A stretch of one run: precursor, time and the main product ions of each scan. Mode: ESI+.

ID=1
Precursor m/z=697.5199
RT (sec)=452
# mz,rel. int. [%]
133.087,1
147.040,1
177.110,2
180.064,1
303.882,1
346.270,4
369.277,1
378.273,1
381.181,1
477.236,1
563.269,2
656.192,1
695.472,1
697.522,100
$$$$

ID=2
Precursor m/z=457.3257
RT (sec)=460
# mz,rel. int. [%]
81.077,5
98.989,7
105.075,6
118.067,5
127.040,5
165.058,12
165.093,6
169.048,5
189.170,5
215.184,5
293.193,5
321.274,15
346.234,5
457.324,100
$$$$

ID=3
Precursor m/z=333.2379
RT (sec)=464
# mz,rel. int. [%]
91.059,100
92.064,13
143.088,5
177.093,5
240.270,80
241.274,24
$$$$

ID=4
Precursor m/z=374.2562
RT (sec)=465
# mz,rel. int. [%]
95.090,37
109.106,38
121.105,20
123.120,25
131.004,65
147.119,20
149.016,37
167.025,42
245.228,22
263.234,61
319.192,26
337.204,100
337.271,22
338.205,20
$$$$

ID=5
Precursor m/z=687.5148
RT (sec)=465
# mz,rel. int. [%]
333.238,100
334.243,19
377.264,44
378.268,11
$$$$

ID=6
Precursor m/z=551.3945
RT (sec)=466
# mz,rel. int. [%]
149.014,12
167.024,15
197.120,28
223.049,15
243.150,12
263.240,18
264.238,12
319.191,19
337.204,44
338.205,13
374.257,100
374.758,28
375.266,10
393.231,13
$$$$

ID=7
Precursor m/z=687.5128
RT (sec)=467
# mz,rel. int. [%]
333.239,100
334.242,18
377.267,19
378.275,4
$$$$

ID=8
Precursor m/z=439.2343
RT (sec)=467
# mz,rel. int. [%]
105.073,8
107.088,10
137.062,8
149.042,6
149.105,9
165.093,11
203.122,6
319.194,18
324.266,6
337.204,100
338.209,25
353.200,9
353.244,6
355.221,9
$$$$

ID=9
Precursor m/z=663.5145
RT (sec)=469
# mz,rel. int. [%]
309.237,25
377.265,100
378.265,17
379.275,6
$$$$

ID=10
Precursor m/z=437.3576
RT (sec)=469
# mz,rel. int. [%]
95.091,8
109.102,6
123.050,30
137.059,11
149.062,15
151.074,5
163.080,14
219.111,5
241.120,6
319.192,27
337.204,100
338.208,24
355.212,18
367.333,6
$$$$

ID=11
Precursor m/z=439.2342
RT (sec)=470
# mz,rel. int. [%]
123.048,8
145.103,4
151.040,5
319.194,29
320.196,8
321.216,5
337.204,100
338.209,29
339.210,5
355.213,18
356.223,6
$$$$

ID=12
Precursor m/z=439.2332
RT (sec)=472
# mz,rel. int. [%]
109.109,4
123.053,5
135.122,8
177.094,4
180.097,6
319.195,24
337.202,100
338.204,18
339.195,10
355.217,18
$$$$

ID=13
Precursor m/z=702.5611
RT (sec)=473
# mz,rel. int. [%]
348.285,100
349.288,18
377.265,36
378.267,12
$$$$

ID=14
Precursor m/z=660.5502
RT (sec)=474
# mz,rel. int. [%]
335.253,15
348.285,100
349.289,21
$$$$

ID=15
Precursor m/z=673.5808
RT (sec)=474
# mz,rel. int. [%]
103.082,9
145.116,7
217.166,7
319.195,8
323.189,18
335.186,12
336.192,6
337.196,11
348.286,100
349.230,9
349.288,16
358.190,6
360.152,6
377.259,7
$$$$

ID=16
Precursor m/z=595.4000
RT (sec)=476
# mz,rel. int. [%]
317.177,83
318.183,13
335.189,100
336.193,17
$$$$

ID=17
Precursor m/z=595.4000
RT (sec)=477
# mz,rel. int. [%]
317.178,70
318.182,12
319.171,4
335.187,100
336.189,24
464.281,5
$$$$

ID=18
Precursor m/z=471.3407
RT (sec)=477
# mz,rel. int. [%]
97.067,2
98.991,4
102.099,3
134.108,4
137.072,3
150.136,2
205.118,2
213.088,4
244.120,2
321.273,40
322.274,5
332.132,3
335.194,3
471.341,100
$$$$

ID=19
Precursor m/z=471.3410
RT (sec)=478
# mz,rel. int. [%]
119.089,3
131.091,2
137.060,4
149.139,3
152.082,4
155.012,4
173.062,3
213.087,2
321.277,28
322.279,7
323.294,2
335.172,2
442.275,2
471.342,100
$$$$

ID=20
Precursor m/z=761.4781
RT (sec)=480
# mz,rel. int. [%]
89.065,10
133.089,10
151.078,9
184.076,77
199.093,6
205.147,8
227.126,10
311.140,9
323.172,8
325.152,7
331.230,9
471.341,11
618.420,9
761.485,100
$$$$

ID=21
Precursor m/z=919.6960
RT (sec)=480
# mz,rel. int. [%]
133.082,5
171.081,4
262.137,5
470.336,36
471.282,8
471.340,100
472.347,16
473.355,11
614.338,4
$$$$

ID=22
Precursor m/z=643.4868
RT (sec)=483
# mz,rel. int. [%]
87.052,7
133.088,11
331.224,100
332.226,30
333.224,16
333.275,7
335.252,31
336.245,6
543.221,4
543.257,4
$$$$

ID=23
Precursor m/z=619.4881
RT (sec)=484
# mz,rel. int. [%]
135.120,7
307.224,100
308.218,7
331.222,30
332.229,9
333.208,8
333.241,15
335.250,31
336.260,8
476.003,8
504.269,12
520.262,7
540.002,12
617.423,9
$$$$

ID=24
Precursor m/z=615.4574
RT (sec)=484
# mz,rel. int. [%]
129.058,6
142.079,6
177.111,12
243.096,6
261.150,6
274.253,6
307.225,24
331.179,7
331.224,100
332.222,24
335.181,6
462.262,7
502.256,8
520.240,10
$$$$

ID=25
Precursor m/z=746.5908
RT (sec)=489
# mz,rel. int. [%]
89.067,8
103.077,12
129.099,7
131.076,7
135.125,7
145.126,7
147.105,19
148.112,9
175.092,8
177.114,18
184.075,100
257.132,8
474.285,7
606.578,7
$$$$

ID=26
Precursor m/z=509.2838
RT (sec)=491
# mz,rel. int. [%]
128.987,5
153.098,5
154.064,5
176.070,5
181.086,5
257.078,8
258.088,5
283.256,7
316.941,5
335.252,5
339.292,4
343.873,4
447.236,5
509.285,100
$$$$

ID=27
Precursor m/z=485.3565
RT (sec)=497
# mz,rel. int. [%]
93.069,8
111.080,4
123.048,4
137.096,4
150.143,4
178.061,5
181.085,5
232.106,5
263.234,4
321.275,59
322.278,12
482.352,4
483.372,9
485.357,100
$$$$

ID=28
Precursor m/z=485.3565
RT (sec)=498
# mz,rel. int. [%]
77.046,4
79.061,4
98.982,4
140.060,4
173.020,4
175.116,5
186.065,7
187.072,5
209.074,4
321.234,5
321.274,71
322.277,12
483.380,17
485.356,100
$$$$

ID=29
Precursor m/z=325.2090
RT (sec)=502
# mz,rel. int. [%]
95.089,19
107.088,15
109.067,12
151.081,11
177.160,9
184.207,10
186.224,100
187.230,11
233.227,9
265.106,9
$$$$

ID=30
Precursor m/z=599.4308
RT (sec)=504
# mz,rel. int. [%]
107.085,6
130.097,4
319.192,25
320.203,7
337.204,100
338.205,24
355.216,21
$$$$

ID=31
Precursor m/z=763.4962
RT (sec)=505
# mz,rel. int. [%]
89.065,9
133.086,25
147.106,25
177.109,16
184.074,100
191.129,24
192.134,11
205.148,21
209.131,9
235.145,9
257.131,11
311.209,9
325.210,17
763.496,88
$$$$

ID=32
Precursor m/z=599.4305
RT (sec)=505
# mz,rel. int. [%]
103.080,6
186.138,5
203.184,8
211.105,8
238.110,7
260.074,6
319.191,15
320.202,9
325.210,10
337.202,100
338.206,23
355.212,16
356.214,7
464.301,8
$$$$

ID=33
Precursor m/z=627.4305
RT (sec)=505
# mz,rel. int. [%]
107.090,5
123.046,5
179.070,5
265.253,6
325.212,100
326.213,20
337.196,5
349.210,11
350.209,4
$$$$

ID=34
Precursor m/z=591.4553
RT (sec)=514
# mz,rel. int. [%]
155.106,4
163.099,4
177.105,4
181.092,5
189.170,4
190.952,4
197.076,7
239.177,6
293.204,17
294.215,5
307.155,4
321.240,27
337.273,4
591.463,100
$$$$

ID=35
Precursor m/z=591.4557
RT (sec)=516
# mz,rel. int. [%]
101.065,7
191.114,5
200.154,6
241.062,6
293.207,34
294.218,12
299.124,5
321.234,20
322.248,6
359.298,6
423.373,5
531.241,6
589.323,6
591.456,100
$$$$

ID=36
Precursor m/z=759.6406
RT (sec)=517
# mz,rel. int. [%]
103.080,8
129.093,8
133.089,26
145.123,19
147.104,27
148.108,8
177.113,15
178.116,10
184.075,100
186.125,9
191.129,22
235.151,10
335.256,12
447.281,10
$$$$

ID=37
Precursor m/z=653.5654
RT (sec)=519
# mz,rel. int. [%]
123.044,5
133.089,7
147.102,6
312.149,4
335.255,16
336.253,4
337.270,100
338.275,20
339.288,26
340.284,10
391.229,5
438.754,4
$$$$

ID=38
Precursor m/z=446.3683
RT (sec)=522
# mz,rel. int. [%]
112.126,6
123.089,8
135.079,6
136.120,6
151.078,100
152.078,9
163.108,6
164.117,7
165.093,38
177.098,8
179.105,10
191.109,30
205.122,7
215.115,5
$$$$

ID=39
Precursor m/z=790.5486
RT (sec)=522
# mz,rel. int. [%]
89.065,11
117.098,9
133.089,24
134.092,6
147.103,13
161.119,9
177.116,15
184.074,100
191.129,14
199.092,5
203.170,5
205.144,5
213.120,5
221.140,11
$$$$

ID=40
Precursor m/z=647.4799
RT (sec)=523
# mz,rel. int. [%]
89.066,7
191.125,11
227.133,8
335.222,9
335.250,18
337.234,48
338.227,13
351.249,23
365.243,7
431.254,8
475.765,7
526.272,8
645.472,13
647.484,100
$$$$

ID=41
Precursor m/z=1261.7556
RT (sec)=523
# mz,rel. int. [%]
204.086,20
366.137,100
367.138,17
368.139,5
572.513,6
690.254,4
$$$$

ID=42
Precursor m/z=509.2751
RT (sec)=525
# mz,rel. int. [%]
109.107,8
122.074,7
135.084,10
151.119,8
152.118,7
165.095,8
173.098,7
197.082,10
219.157,7
256.257,8
265.144,6
283.254,14
454.216,9
509.274,100
$$$$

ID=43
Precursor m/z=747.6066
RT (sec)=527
# mz,rel. int. [%]
133.091,19
147.104,25
161.123,9
177.114,41
184.075,100
185.080,9
191.127,44
205.143,11
213.107,8
219.161,12
221.135,11
249.173,9
605.549,12
747.605,15
$$$$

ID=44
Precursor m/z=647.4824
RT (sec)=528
# mz,rel. int. [%]
333.241,17
337.234,100
338.238,21
647.488,14
$$$$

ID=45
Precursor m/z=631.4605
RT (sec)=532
# mz,rel. int. [%]
133.088,6
156.094,5
181.050,5
191.128,8
205.092,4
299.180,5
327.224,100
328.226,20
351.230,5
367.199,5
475.326,5
629.430,12
629.473,6
631.456,8
$$$$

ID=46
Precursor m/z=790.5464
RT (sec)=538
# mz,rel. int. [%]
133.090,50
147.105,25
161.121,21
177.114,34
184.075,100
187.119,17
191.129,81
192.129,17
205.143,46
215.148,17
221.141,18
249.171,30
605.539,22
606.549,17
$$$$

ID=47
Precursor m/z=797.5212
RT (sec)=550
# mz,rel. int. [%]
103.080,17
131.110,23
133.089,50
145.125,17
147.105,49
161.120,15
173.116,18
175.134,23
177.112,37
191.129,100
199.096,22
205.145,15
235.153,20
271.170,16
$$$$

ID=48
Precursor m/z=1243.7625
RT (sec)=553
# mz,rel. int. [%]
186.075,8
187.079,7
204.087,19
337.173,4
366.088,4
366.136,100
367.139,13
368.147,5
520.263,4
528.193,6
812.104,5
958.915,4
966.156,5
$$$$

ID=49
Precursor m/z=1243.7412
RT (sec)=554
# mz,rel. int. [%]
204.084,25
205.091,9
285.127,6
366.136,100
367.137,24
386.798,7
425.219,6
536.507,6
692.852,5
1004.690,5
1056.631,7
1089.874,5
1133.817,5
$$$$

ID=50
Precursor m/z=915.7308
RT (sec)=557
# mz,rel. int. [%]
89.063,10
117.094,8
133.090,12
159.134,8
177.115,23
191.131,17
219.166,9
235.155,9
249.179,7
467.225,8
468.357,100
469.359,70
470.358,22
471.362,12
$$$$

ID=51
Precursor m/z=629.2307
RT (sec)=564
# mz,rel. int. [%]
89.062,8
142.939,6
209.112,5
301.171,7
318.128,5
331.100,100
332.106,22
333.255,5
343.100,42
344.107,9
356.063,5
371.095,7
410.238,6
486.336,5
$$$$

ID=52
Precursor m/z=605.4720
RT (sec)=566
# mz,rel. int. [%]
123.046,3
135.004,6
177.114,3
200.954,3
240.917,4
277.133,4
289.100,2
307.222,44
308.226,7
311.095,2
321.237,25
322.239,5
447.297,3
605.473,100
$$$$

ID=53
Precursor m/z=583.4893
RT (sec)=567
# mz,rel. int. [%]
121.107,10
133.105,16
135.002,13
139.115,9
147.119,14
149.136,13
176.062,12
211.147,11
217.195,22
235.208,33
237.108,10
240.126,9
299.139,100
300.141,16
$$$$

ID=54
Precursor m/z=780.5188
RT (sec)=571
# mz,rel. int. [%]
133.087,100
145.125,39
147.105,35
159.141,29
161.119,33
177.115,82
179.116,26
191.129,72
203.162,36
205.143,47
208.137,26
213.108,28
219.159,38
245.173,29
$$$$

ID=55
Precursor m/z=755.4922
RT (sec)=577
# mz,rel. int. [%]
89.064,36
103.080,24
133.088,100
145.127,41
147.104,43
159.139,34
161.120,24
173.101,20
177.115,57
178.111,21
186.127,25
191.131,53
205.143,26
213.112,32
$$$$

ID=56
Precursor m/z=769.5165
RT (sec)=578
# mz,rel. int. [%]
103.079,22
133.087,62
145.125,27
147.104,57
159.140,31
177.112,73
187.117,30
191.129,100
199.095,40
205.142,72
213.109,27
219.160,27
235.158,30
271.151,27
$$$$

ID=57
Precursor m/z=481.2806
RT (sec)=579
# mz,rel. int. [%]
123.045,14
135.005,5
140.037,5
179.079,9
189.011,4
223.081,6
235.056,5
237.113,6
243.174,5
252.139,6
279.161,9
293.130,7
322.845,6
481.280,100
$$$$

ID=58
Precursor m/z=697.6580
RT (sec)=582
# mz,rel. int. [%]
133.089,13
147.103,14
161.119,6
175.134,9
177.114,11
191.128,14
202.124,8
205.144,10
208.117,5
213.108,11
226.946,6
360.319,100
361.328,31
541.333,5
$$$$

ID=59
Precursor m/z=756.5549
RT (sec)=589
# mz,rel. int. [%]
89.065,10
103.079,13
115.077,9
115.117,13
129.101,8
133.087,13
147.110,13
159.146,11
177.116,18
184.075,15
191.131,12
235.160,8
431.263,10
756.562,100
$$$$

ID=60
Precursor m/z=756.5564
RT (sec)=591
# mz,rel. int. [%]
89.064,27
103.078,11
133.089,32
147.105,15
177.112,23
184.074,17
186.126,8
191.130,17
213.109,14
222.149,8
226.953,9
257.132,9
263.182,8
756.556,100
$$$$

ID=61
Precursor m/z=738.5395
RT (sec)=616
# mz,rel. int. [%]
89.065,24
133.087,34
147.102,16
159.138,21
175.136,26
177.115,21
186.126,21
191.127,40
213.111,19
215.142,23
226.950,19
237.173,16
375.231,19
738.545,100
$$$$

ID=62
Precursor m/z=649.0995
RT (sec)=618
# mz,rel. int. [%]
117.093,10
157.127,14
158.128,9
164.907,9
179.111,12
232.907,27
435.253,8
443.307,100
444.308,28
445.321,8
469.311,11
511.292,23
579.281,14
647.483,12
$$$$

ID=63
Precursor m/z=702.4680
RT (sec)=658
# mz,rel. int. [%]
175.135,9
186.127,21
193.086,9
226.952,100
249.170,10
270.982,14
294.935,13
362.889,10
362.924,55
380.253,10
389.253,11
430.915,39
505.330,17
699.507,11
$$$$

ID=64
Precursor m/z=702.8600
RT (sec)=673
# mz,rel. int. [%]
103.080,12
184.977,7
226.951,100
237.106,12
362.921,24
371.156,8
373.233,7
390.275,7
430.906,9
447.288,8
490.259,7
505.316,12
637.479,21
638.483,8
$$$$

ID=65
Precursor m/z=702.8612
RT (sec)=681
# mz,rel. int. [%]
90.980,5
135.004,7
145.098,6
197.080,9
207.098,7
226.950,100
227.958,8
301.102,6
307.104,5
362.921,20
403.240,6
641.585,6
645.343,11
680.417,6
$$$$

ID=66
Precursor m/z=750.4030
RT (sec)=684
# mz,rel. int. [%]
191.130,8
193.133,11
194.124,8
199.095,10
223.087,8
226.954,26
270.980,12
329.193,8
413.253,10
421.253,8
709.376,100
710.377,53
711.373,43
712.379,24
$$$$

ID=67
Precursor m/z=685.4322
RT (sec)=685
# mz,rel. int. [%]
176.069,7
181.081,7
197.080,7
206.151,7
213.111,8
231.101,7
235.125,7
247.091,7
295.148,8
312.294,7
323.223,10
331.076,6
343.222,9
685.433,100
$$$$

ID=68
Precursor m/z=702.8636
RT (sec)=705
# mz,rel. int. [%]
132.102,7
158.966,14
197.075,7
213.108,10
213.953,7
226.951,100
237.116,7
289.011,7
293.132,8
294.936,29
295.114,8
362.925,21
379.197,7
699.536,7
$$$$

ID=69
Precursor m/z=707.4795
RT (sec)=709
# mz,rel. int. [%]
226.933,6
295.153,6
298.973,6
309.168,5
327.158,5
362.923,5
495.266,8
573.248,5
607.389,6
639.495,100
640.427,5
640.495,48
641.503,11
663.449,6
$$$$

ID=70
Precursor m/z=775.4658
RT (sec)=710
# mz,rel. int. [%]
159.143,8
205.159,5
213.110,5
227.115,6
228.110,6
230.981,5
267.119,5
303.228,5
339.287,8
478.293,5
639.415,7
639.496,100
640.502,48
641.498,14
$$$$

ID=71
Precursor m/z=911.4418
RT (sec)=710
# mz,rel. int. [%]
158.966,15
159.144,5
197.083,5
226.951,100
227.951,7
294.942,15
639.491,8
$$$$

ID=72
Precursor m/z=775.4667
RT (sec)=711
# mz,rel. int. [%]
123.042,7
158.968,8
177.115,10
198.954,7
206.142,7
226.951,9
257.141,6
281.179,7
359.259,11
385.010,6
639.486,100
640.500,46
641.501,13
643.492,6
$$$$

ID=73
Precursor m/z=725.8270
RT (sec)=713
# mz,rel. int. [%]
117.093,9
157.103,7
157.127,7
233.177,8
244.167,6
273.178,6
389.254,7
409.263,6
447.284,6
505.320,10
621.414,6
685.434,100
686.435,45
687.445,17
$$$$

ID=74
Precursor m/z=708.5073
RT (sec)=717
# mz,rel. int. [%]
145.124,9
495.263,89
496.261,31
551.324,100
552.333,37
553.334,12
607.392,88
608.329,9
608.395,38
639.496,22
640.495,11
663.448,35
664.449,21
665.454,8
$$$$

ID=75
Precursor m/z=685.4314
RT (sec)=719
# mz,rel. int. [%]
685.432,100
$$$$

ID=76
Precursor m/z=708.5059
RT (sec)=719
# mz,rel. int. [%]
205.148,5
269.983,5
439.198,7
495.266,40
496.263,12
551.324,100
552.329,19
553.322,5
607.386,83
608.390,34
609.402,12
663.452,47
664.457,31
665.450,7
$$$$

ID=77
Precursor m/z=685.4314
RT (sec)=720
# mz,rel. int. [%]
685.432,100
$$$$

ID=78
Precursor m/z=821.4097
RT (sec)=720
# mz,rel. int. [%]
159.137,4
162.052,4
213.115,6
226.949,8
685.336,4
685.431,100
686.435,50
687.437,11
$$$$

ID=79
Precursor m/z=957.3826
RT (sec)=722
# mz,rel. int. [%]
226.950,100
270.979,6
291.120,8
292.159,7
293.135,12
293.177,6
295.107,9
295.151,66
296.158,9
297.125,6
297.168,6
362.918,8
685.451,9
686.438,8
$$$$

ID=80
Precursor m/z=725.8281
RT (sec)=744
# mz,rel. int. [%]
135.006,6
179.070,6
214.133,7
228.814,6
233.173,6
239.125,5
307.149,6
315.000,7
383.228,5
453.235,7
555.381,5
685.431,100
686.438,57
687.439,14
$$$$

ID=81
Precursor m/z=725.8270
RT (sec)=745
# mz,rel. int. [%]
193.059,5
233.183,8
267.116,5
270.977,10
298.972,5
315.015,5
409.248,6
447.287,8
452.172,5
455.080,5
685.374,9
685.433,100
686.443,38
687.429,12
$$$$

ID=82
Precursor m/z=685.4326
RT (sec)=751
# mz,rel. int. [%]
99.048,3
135.015,3
139.038,3
160.047,3
167.061,3
181.091,3
195.090,3
209.084,4
226.951,5
343.180,3
365.198,6
366.789,3
368.167,5
685.429,100
$$$$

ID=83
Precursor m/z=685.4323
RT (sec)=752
# mz,rel. int. [%]
118.983,6
135.026,4
139.074,6
158.965,14
159.139,4
176.074,4
226.951,11
230.986,4
237.113,10
255.122,4
293.181,4
340.003,4
482.234,4
685.434,100
$$$$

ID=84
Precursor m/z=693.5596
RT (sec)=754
# mz,rel. int. [%]
135.004,8
158.964,11
181.087,7
182.097,7
191.074,7
233.045,7
251.124,7
289.208,6
315.193,6
353.174,7
559.507,7
611.897,6
691.521,7
693.563,100
$$$$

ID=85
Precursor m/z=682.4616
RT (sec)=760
# mz,rel. int. [%]
137.059,44
226.953,56
249.111,44
270.975,71
296.986,39
322.230,50
323.161,53
380.959,42
381.146,42
489.825,44
520.777,39
607.414,42
608.389,49
663.451,100
$$$$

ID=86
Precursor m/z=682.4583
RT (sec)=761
# mz,rel. int. [%]
129.994,23
177.117,26
205.050,29
217.034,26
270.976,73
289.062,26
309.131,37
314.969,26
323.149,25
351.173,47
406.959,31
438.392,30
522.808,27
663.456,100
$$$$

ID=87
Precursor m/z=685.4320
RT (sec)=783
# mz,rel. int. [%]
90.979,9
123.040,7
135.007,23
158.965,7
176.067,10
237.115,8
265.102,13
265.136,6
288.190,8
291.176,6
326.161,8
417.305,8
683.637,7
685.435,100
$$$$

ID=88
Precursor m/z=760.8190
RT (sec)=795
# mz,rel. int. [%]
90.981,8
158.965,34
184.074,17
200.949,28
216.920,10
216.940,16
218.922,11
226.951,100
285.950,8
336.923,9
352.898,26
362.927,24
420.883,13
540.879,9
$$$$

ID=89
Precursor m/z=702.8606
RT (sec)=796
# mz,rel. int. [%]
158.966,11
226.951,100
294.935,7
362.926,22
430.912,9
$$$$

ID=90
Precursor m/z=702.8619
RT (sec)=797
# mz,rel. int. [%]
158.966,14
226.951,100
294.940,6
362.925,19
430.914,8
$$$$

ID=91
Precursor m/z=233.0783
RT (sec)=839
# mz,rel. int. [%]
72.945,7
104.960,6
109.105,8
130.979,7
132.905,22
160.911,11
167.919,11
168.928,35
177.917,7
186.936,67
187.940,6
204.948,100
205.938,6
229.964,7
$$$$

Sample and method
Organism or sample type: Mus musculus
Mass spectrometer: maXis 4G
Study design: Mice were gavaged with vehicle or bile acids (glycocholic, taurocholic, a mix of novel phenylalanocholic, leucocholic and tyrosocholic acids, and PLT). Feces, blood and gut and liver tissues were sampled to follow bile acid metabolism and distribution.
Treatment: glycocholic acid gavage
Extract: methanol-water (7:3)
Time: time point 1
Material: feces
Dataset: Bile acids gavage experiment
